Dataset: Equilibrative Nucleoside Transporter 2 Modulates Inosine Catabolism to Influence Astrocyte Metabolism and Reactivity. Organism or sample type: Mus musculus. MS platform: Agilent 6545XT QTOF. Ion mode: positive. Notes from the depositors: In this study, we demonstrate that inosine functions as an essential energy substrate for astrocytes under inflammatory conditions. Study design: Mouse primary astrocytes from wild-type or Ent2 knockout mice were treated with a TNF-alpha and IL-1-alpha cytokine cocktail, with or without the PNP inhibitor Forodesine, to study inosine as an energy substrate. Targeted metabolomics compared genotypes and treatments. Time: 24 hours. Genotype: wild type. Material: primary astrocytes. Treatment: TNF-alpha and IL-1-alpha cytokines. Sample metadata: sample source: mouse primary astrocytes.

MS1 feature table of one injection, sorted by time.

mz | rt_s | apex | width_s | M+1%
153.138 | 6 | 3.3e2 | 23 | -
157.975 | 6 | 3.0e2 | 4 | -
119.088 | 6 | 2.8e2 | 4 | -
143.117 | 8 | 2.9e2 | 13 | -
153.091 | 9 | 3.2e2 | 6 | -
122.096 | 9 | 2.9e2 | 6 | -
82.065 | 11 | 3.1e2 | 7 | -
247.002 | 11 | 2.7e2 | 4 | -
139.095 | 12 | 3.0e2 | 4 | -
288.289 | 12 | 2.5e2 | 3 | -
157.975 | 14 | 2.8e2 | 3 | -
123.055 | 14 | 3.2e2 | 2 | -
290.883 | 15 | 3.5e2 | 9 | -
137.096 | 15 | 3.1e2 | 3 | -
93.070 | 16 | 4.1e2 | 6 | -
124.076 | 16 | 3.8e2 | 12 | -
247.003 | 16 | 3.0e2 | 11 | -
127.074 | 16 | 2.4e2 | 5 | -
139.094 | 17 | 2.7e2 | 2 | -
157.975 | 18 | 3.2e2 | 4 | -
75.092 | 19 | 3.7e2 | 15 | -
122.096 | 19 | 3.3e2 | 11 | -
393.285 | 19 | 2.6e2 | 6 | -
97.065 | 22 | 8.8e2 | 36 | -
139.075 | 22 | 4.0e2 | 13 | -
195.122 | 22 | 2.7e2 | 9 | -
109.101 | 23 | 3.5e2 | 7 | -
153.091 | 25 | 2.7e2 | 3 | -
290.883 | 27 | 3.3e2 | 14 | -
82.065 | 28 | 3.7e2 | 12 | -
70.065 | 28 | 2.8e2 | 9 | -
96.080 | 30 | 2.9e2 | 2 | -
117.110 | 31 | 4.3e2 | 21 | -
393.285 | 31 | 3.2e2 | 6 | -
143.117 | 32 | 3.6e2 | 6 | -
247.003 | 32 | 2.7e2 | 5 | -
55.054 | 34 | 3.1e2 | 6 | -
183.102 | 34 | 3.0e2 | 6 | -
139.051 | 34 | 2.7e2 | 4 | -
122.096 | 34 | 2.6e2 | 5 | -
157.975 | 36 | 3.6e2 | 3 | -
112.095 | 36 | 4.0e2 | 16 | -
139.075 | 36 | 3.9e2 | 16 | -
85.910 | 36 | 3.4e2 | 16 | -
225.131 | 37 | 4.3e2 | 26 | -
126.021 | 37 | 3.3e2 | 19 | -
393.285 | 38 | 3.1e2 | 7 | -
93.070 | 39 | 4.7e2 | 29 | -
288.288 | 39 | 4.0e2 | 24 | -
109.101 | 39 | 3.0e2 | 2 | -
266.864 | 39 | 3.1e2 | 14 | -
70.065 | 40 | 3.2e2 | 9 | -
157.975 | 40 | 3.1e2 | 2 | -
96.080 | 40 | 2.8e2 | 11 | -
74.096 | 41 | 3.5e2 | 7 | -
290.882 | 42 | 3.9e2 | 8 | -
139.094 | 42 | 2.7e2 | 8 | -
125.071 | 43 | 3.7e2 | 28 | -
82.065 | 44 | 3.2e2 | 9 | -
126.021 | 46 | 3.1e2 | 5 | -
153.091 | 47 | 2.6e2 | 4 | -
75.091 | 47 | 4.4e2 | 23 | -
98.072 | 47 | 3.0e2 | 11 | -
675.258 | 48 | 1.4e3 | 2 | -
659.284 | 49 | 1.3e3 | 2 | -
485.111 | 49 | 5.4e2 | 2 | -
752.401 | 49 | 4.8e2 | 2 | -
127.112 | 49 | 1.2e3 | 2 | -
628.191 | 49 | 9.0e2 | 3 | 47
463.315 | 49 | 8.2e2 | 2 | -
727.381 | 49 | 7.9e2 | 2 | -
121.101 | 49 | 4.5e2 | 7 | -
445.118 | 50 | 1.4e3 | 3 | 39
485.288 | 50 | 1.4e3 | 2 | -
149.023 | 50 | 1.3e3 | 2 | -
480.156 | 50 | 1.2e3 | 3 | -
149.045 | 50 | 1.2e3 | 3 | -
313.273 | 50 | 1.1e3 | 3 | -
686.355 | 50 | 1.1e3 | 2 | -
389.110 | 50 | 9.6e2 | 2 | -
355.068 | 50 | 6.6e2 | 2 | -
405.261 | 50 | 6.4e2 | 2 | -
115.076 | 50 | 6.0e2 | 3 | -
109.101 | 50 | 5.2e2 | 9 | -
74.096 | 50 | 3.7e2 | 7 | -
292.200 | 50 | 7.2e2 | 2 | -
355.284 | 50 | 6.7e2 | 2 | -
392.253 | 50 | 5.9e2 | 2 | -
397.199 | 50 | 4.3e2 | 2 | -
91.054 | 51 | 1.1e3 | 3 | -
107.086 | 51 | 8.8e2 | 2 | -
489.958 | 51 | 7.6e2 | 10 | -
295.116 | 51 | 6.0e2 | 2 | -
251.999 | 51 | 9.2e2 | 12 | -
604.943 | 51 | 8.7e2 | 8 | -
372.976 | 51 | 7.6e2 | 11 | -
957.886 | 51 | 7.2e2 | 8 | -
606.940 | 51 | 6.4e2 | 6 | -
838.907 | 51 | 6.4e2 | 11 | -
532.382 | 51 | 4.0e2 | 2 | -
842.901 | 51 | 3.9e2 | 7 | -
719.928 | 52 | 1.1e3 | 7 | -
387.192 | 52 | 6.9e2 | 2 | -
840.904 | 52 | 6.4e2 | 8 | -
725.920 | 52 | 6.1e2 | 8 | -
602.945 | 52 | 4.9e2 | 8 | -
142.122 | 52 | 3.0e2 | 2 | -
955.888 | 52 | 6.3e2 | 8 | -
1076.866 | 52 | 5.2e2 | 7 | -
1191.850 | 53 | 3.1e2 | 5 | -
836.909 | 53 | 2.8e2 | 5 | -
142.035 | 55 | 6.4e2 | 7 | -
1072.871 | 55 | 4.9e2 | 8 | -
959.883 | 55 | 4.4e2 | 9 | -
485.963 | 55 | 1.2e3 | 10 | -
246.242 | 55 | 9.6e2 | 2 | -
1074.868 | 55 | 7.2e2 | 7 | -
59.049 | 56 | 1.4e3 | 2 | -
423.274 | 56 | 1.3e3 | 2 | 40
526.331 | 56 | 1.3e3 | 2 | 51
518.328 | 56 | 1.2e3 | 2 | 80
488.977 | 56 | 1.1e3 | 2 | -
533.004 | 56 | 1.1e3 | 2 | 153
432.279 | 56 | 1.0e3 | 2 | -
564.356 | 56 | 9.7e2 | 2 | -
746.461 | 56 | 9.6e2 | 2 | -
724.950 | 56 | 9.3e2 | 2 | -
476.303 | 56 | 9.1e2 | 2 | -
401.261 | 56 | 7.9e2 | 2 | -
555.351 | 56 | 7.8e2 | 2 | -
696.435 | 56 | 7.3e2 | 2 | -
562.355 | 56 | 7.2e2 | 2 | -
652.409 | 56 | 6.7e2 | 2 | -
482.306 | 56 | 6.6e2 | 2 | -
577.364 | 56 | 6.5e2 | 2 | -
103.075 | 56 | 6.0e2 | 2 | -
244.262 | 56 | 6.0e2 | 2 | -
251.185 | 56 | 5.9e2 | 2 | -
460.294 | 56 | 5.7e2 | 2 | -
253.996 | 56 | 5.4e2 | 7 | -
511.828 | 56 | 5.2e2 | 2 | -
504.820 | 56 | 3.8e2 | 2 | -
503.653 | 56 | 1.3e3 | 2 | 58
474.302 | 56 | 8.6e2 | 2 | 74
388.253 | 56 | 8.2e2 | 3 | -
520.330 | 56 | 8.2e2 | 2 | -
547.678 | 56 | 7.2e2 | 2 | 83
459.627 | 56 | 6.8e2 | 2 | -
616.860 | 56 | 6.5e2 | 2 | -
594.847 | 56 | 6.3e2 | 2 | 60
344.227 | 56 | 5.8e2 | 8 | -
660.887 | 56 | 5.1e2 | 2 | -
638.874 | 56 | 4.8e2 | 2 | -
323.170 | 56 | 4.6e2 | 2 | -
349.182 | 57 | 3.4e2 | 2 | -
327.201 | 57 | 3.3e2 | 2 | -
101.008 | 57 | 9.2e2 | 5 | -
84.996 | 57 | 4.2e2 | 4 | -
398.240 | 57 | 3.8e2 | 2 | -
194.117 | 58 | 1.3e3 | 10 | -
473.263 | 58 | 1.2e3 | 10 | -
143.018 | 58 | 1.0e3 | 4 | -
104.106 | 58 | 6.9e2 | 11 | -
202.179 | 58 | 6.4e2 | 9 | -
163.959 | 58 | 5.8e2 | 6 | -
158.996 | 58 | 5.4e2 | 5 | -
138.910 | 58 | 5.2e2 | 6 | -
125.025 | 58 | 4.5e2 | 3 | -
179.937 | 58 | 4.0e2 | 5 | -
216.128 | 58 | 3.3e2 | 3 | -
134.118 | 58 | 2.6e2 | 6 | -
434.311 | 58 | 6.9e2 | 9 | -
305.157 | 58 | 6.1e2 | 4 | -
728.877 | 58 | 4.3e2 | 19 | -
124.076 | 58 | 4.1e2 | 4 | -
141.110 | 59 | 1.1e3 | 5 | -
724.884 | 59 | 2.9e2 | 4 | -
152.070 | 59 | 6.0e2 | 8 | -
217.104 | 59 | 5.8e2 | 13 | -
726.880 | 59 | 5.3e2 | 21 | -
83.998 | 59 | 4.0e2 | 6 | -
99.971 | 60 | 3.3e2 | 5 | -
109.076 | 60 | 3.3e2 | 7 | -
261.130 | 60 | 6.4e2 | 7 | -
90.935 | 60 | 2.9e2 | 9 | -
203.222 | 61 | 8.0e2 | 7 | -
129.138 | 61 | 6.7e2 | 8 | -
141.138 | 61 | 4.2e2 | 4 | -
116.070 | 61 | 3.2e2 | 2 | -
146.164 | 61 | 5.8e2 | 7 | -
225.131 | 62 | 6.7e2 | 10 | -
129.101 | 62 | 5.8e2 | 11 | -
72.080 | 63 | 3.8e2 | 6 | -
165.054 | 63 | 3.1e2 | 6 | -
386.083 | 64 | 3.1e2 | 4 | -
492.915 | 64 | 2.9e2 | 8 | -
222.112 | 64 | 3.9e2 | 14 | -
103.955 | 65 | 1.4e3 | 18 | -
116.070 | 65 | 3.6e2 | 4 | -
1074.869 | 66 | 3.2e2 | 3 | -
